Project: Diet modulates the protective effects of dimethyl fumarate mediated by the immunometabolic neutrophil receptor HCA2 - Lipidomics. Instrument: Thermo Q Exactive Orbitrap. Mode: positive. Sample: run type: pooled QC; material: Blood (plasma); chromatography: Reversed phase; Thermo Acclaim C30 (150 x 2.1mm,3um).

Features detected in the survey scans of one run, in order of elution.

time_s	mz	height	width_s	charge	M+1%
949	849.6862	2.2e5	15	-	-
949	784.6248	1.8e5	12	1	51
949	864.6479	1.2e5	20	1	60
949	917.6741	9.0e4	15	1	51
950	656.5982	2.3e5	10	1	45
956	662.6076	7.8e5	10	1	43
956	640.6256	4.9e5	10	1	46
956	809.6273	9.5e4	18	-	-
956	622.6147	8.7e4	10	1	45
957	874.6697	9.4e4	26	1	64
959	846.7070	1.7e5	9	1	46
959	746.6070	1.4e5	20	1	47
959	902.7013	1.4e5	19	1	61
959	821.6684	1.2e5	9	-	-
961	833.7110	3.3e5	14	1	68
961	684.6512	2.0e5	10	1	48
961	808.6629	1.0e5	10	-	-
961	855.6942	9.5e4	14	-	-
962	630.5803	1.3e5	13	1	52
962	804.6490	1.3e5	17	1	54
962	973.6584	9.8e4	14	1	55
962	889.6901	8.6e4	10	-	-
964	823.6670	4.5e6	14	1	51
964	891.6551	1.3e6	14	1	53
964	959.6428	4.9e5	14	1	56
964	1027.6305	3.9e5	14	1	53
964	1442.4037	2.2e5	8	1	141
964	1163.6061	1.7e5	14	1	54
964	976.6319	1.2e5	14	1	52
964	1041.6458	1.1e5	14	1	65
964	1231.5936	1.0e5	19	1	61
964	1017.6016	8.6e4	14	1	50
965	908.6453	2.0e5	16	1	58
965	905.6703	1.2e5	14	1	54
965	1109.6336	1.0e5	14	1	69
965	948.7442	1.0e5	10	1	54
965	949.6136	9.8e4	14	1	44
965	1177.6215	8.6e4	14	1	47
966	1095.6182	2.7e5	16	1	61
968	830.6638	1.4e5	29	1	45
968	881.6259	1.2e5	16	1	57
968	829.2669	1.1e5	10	-	-
968	830.2674	1.0e5	8	1	81
969	846.2935	4.0e6	8	1	79
973	832.6201	1.4e5	20	1	48
975	915.7058	1.7e5	29	1	62
975	669.6178	9.8e4	13	1	48
975	854.6022	8.8e4	9	-	-
976	820.6629	4.3e6	10	1	53
976	810.6371	4.6e5	13	1	52
976	876.6823	2.5e5	25	1	76
976	888.6477	8.8e4	9	-	-
978	780.6700	1.1e6	12	1	56
978	798.6811	1.0e6	10	1	49
978	852.6865	7.6e5	11	1	48
978	671.5572	4.8e5	9	1	43
978	618.6175	4.6e5	12	1	40
978	619.5255	4.0e5	11	1	46
978	834.6362	2.3e5	14	-	-
978	784.6206	2.2e5	11	1	59
979	1258.0731	3.7e5	8	1	96
979	668.6523	3.3e5	9	1	39
979	830.7060	2.8e5	9	1	68
979	1310.1033	2.3e5	9	-	-
979	1459.2115	2.2e5	8	1	118
979	737.5691	2.1e5	9	-	-
979	1051.8121	1.8e5	13	1	47
979	666.6015	1.7e5	9	-	-
979	732.6139	1.3e5	8	-	-
979	579.5324	1.1e5	11	-	-
979	823.5124	9.3e4	99	-	-
981	1295.1287	2.0e6	8	1	79
981	1316.0571	1.3e6	9	1	88
981	697.6065	1.2e6	9	-	-
981	729.5233	1.2e6	9	1	41
981	1284.0889	7.9e5	9	1	77
981	828.6792	5.2e5	18	1	53
981	933.4858	3.9e5	9	1	55
981	698.6284	3.8e5	8	1	64
981	758.6043	3.6e5	11	1	56
981	797.5090	3.4e5	9	1	54
981	1311.1076	3.1e5	8	1	54
981	605.5480	2.7e5	9	1	50
981	880.6743	2.4e5	9	1	65
981	640.5843	2.4e5	8	1	30
981	1323.9796	1.9e5	11	1	85
981	851.6692	1.8e5	16	-	-
981	950.4751	1.7e5	8	-	-
981	882.4884	1.6e5	9	-	-
981	809.5844	1.4e5	14	-	-
981	712.6434	1.3e5	9	-	-
981	814.4998	1.2e5	9	-	-
981	325.2678	1.2e5	8	-	-
981	1015.4886	1.2e5	9	-	-
981	1069.4606	1.2e5	10	-	-
981	827.6701	9.6e4	28	-	-
982	878.6980	8.9e5	17	1	48
982	698.6014	8.1e5	9	1	40
982	645.5422	6.6e5	13	1	37
982	865.4976	5.2e5	9	1	37
982	746.5118	3.9e5	9	1	55
982	776.6510	3.5e5	20	1	63
982	719.4947	2.9e5	9	1	40
982	947.5011	1.9e5	8	1	43
982	631.5639	1.6e5	14	1	60
982	670.5957	1.5e5	8	-	-
982	855.4704	1.5e5	8	-	-
982	325.0166	1.2e5	8	-	-
982	879.5144	1.1e5	11	-	-
982	923.4561	1.0e5	9	-	-
982	680.4803	8.9e4	18	-	-
982	684.2013	8.9e4	14	-	-
982	461.3581	8.8e4	9	-	-
984	467.4082	2.8e6	8	1	28
984	411.3454	8.6e5	8	1	23
984	827.6996	3.9e5	16	-	-
984	1001.4721	2.1e5	9	1	59
984	900.6797	9.9e4	18	-	-
984	827.6209	9.6e4	11	1	70
985	1216.0639	2.2e5	9	1	74
985	1242.0769	1.4e5	9	-	-
985	866.8675	9.9e4	17	-	-
985	1018.4626	9.0e4	11	-	-
985	786.6339	8.7e4	14	-	-
987	1326.1003	6.1e5	8	1	100
987	808.6205	3.5e5	9	1	42
987	603.5313	2.1e5	11	1	44
987	913.6885	1.2e5	9	-	-
989	980.2779	5.3e5	9	1	93
989	577.5166	3.2e5	15	1	33
989	576.5352	2.1e5	9	1	39
989	465.3935	2.1e5	15	1	38
989	493.4244	1.9e5	12	1	25
989	581.4903	1.1e5	9	-	-
990	802.6663	1.2e6	20	1	50
990	836.6531	1.3e5	12	-	-
992	1309.1601	9.2e5	7	1	83
993	630.6187	3.4e6	10	1	46
993	687.5533	2.7e6	15	1	46
993	648.6297	1.6e6	10	1	49
993	612.6079	3.6e5	10	1	43
993	703.5275	2.7e5	15	1	44
993	1318.2339	2.5e5	7	1	92
993	841.7177	2.4e5	17	1	68
993	686.5851	2.4e5	10	1	48
993	1335.1768	2.3e5	7	1	78
993	824.6499	1.4e5	17	-	-
994	682.5978	1.6e6	15	1	46
994	760.6219	6.2e5	12	1	46
994	495.4411	3.9e5	9	1	30
994	850.6723	2.8e5	13	-	-
994	619.6026	2.0e5	12	1	46
994	782.6046	1.7e5	12	1	51
994	804.5860	1.4e5	10	1	49
996	744.5933	3.1e5	9	1	59
996	727.5670	2.8e5	9	1	68
996	521.4570	2.6e5	10	1	41
996	856.6772	2.5e5	16	1	55
998	749.5487	8.1e5	9	1	55
998	803.7014	1.8e5	14	1	61
1001	852.6843	8.8e5	18	1	56
1001	1516.4229	1.9e5	9	1	141
1001	1000.7745	8.8e4	11	1	61
1002	713.5695	2.4e6	11	1	47
1002	708.6142	1.4e6	12	1	49
1002	676.6219	7.2e5	11	1	44
1002	654.6401	5.1e5	11	1	44
1002	519.4410	3.0e5	11	1	35
1002	729.5437	2.6e5	12	1	48
1002	491.4097	1.8e5	11	1	39
1002	911.7297	1.3e5	17	-	-
1004	644.5954	3.8e6	10	1	43
1004	604.6027	1.5e6	10	1	44
1004	622.6134	6.9e5	10	1	40
1004	870.6947	2.9e5	18	1	51
1004	810.6385	2.8e5	12	1	63
1004	586.5919	1.7e5	10	1	43
1004	937.7462	1.6e5	21	1	74
1004	874.6675	1.1e5	19	1	52
1004	660.5687	9.4e4	9	1	47
1004	1267.2042	9.2e4	8	-	-
1008	917.7205	1.2e6	16	1	56
1008	973.6575	9.9e5	16	1	59
1008	877.7276	5.0e5	16	1	56
1008	922.6598	4.0e5	16	1	50
1008	912.7680	2.6e5	17	1	75
1008	1055.6615	2.1e5	14	1	50
1008	1126.6214	1.4e5	16	1	56
1008	1191.6359	1.4e5	16	1	88
1008	1024.7735	1.4e5	10	1	71
1008	954.7886	1.2e5	11	1	47
1008	1259.6234	1.1e5	13	1	66
1008	778.6065	1.1e5	8	1	36
1008	1167.5918	9.9e4	17	-	-
1008	953.7917	9.8e4	6	-	-
1008	853.6545	8.6e4	12	-	-
1010	905.6698	2.7e6	14	1	56
1010	1041.6451	7.8e5	16	1	65
1010	1109.6327	6.1e5	14	1	51
1010	1177.6208	4.1e5	14	1	53
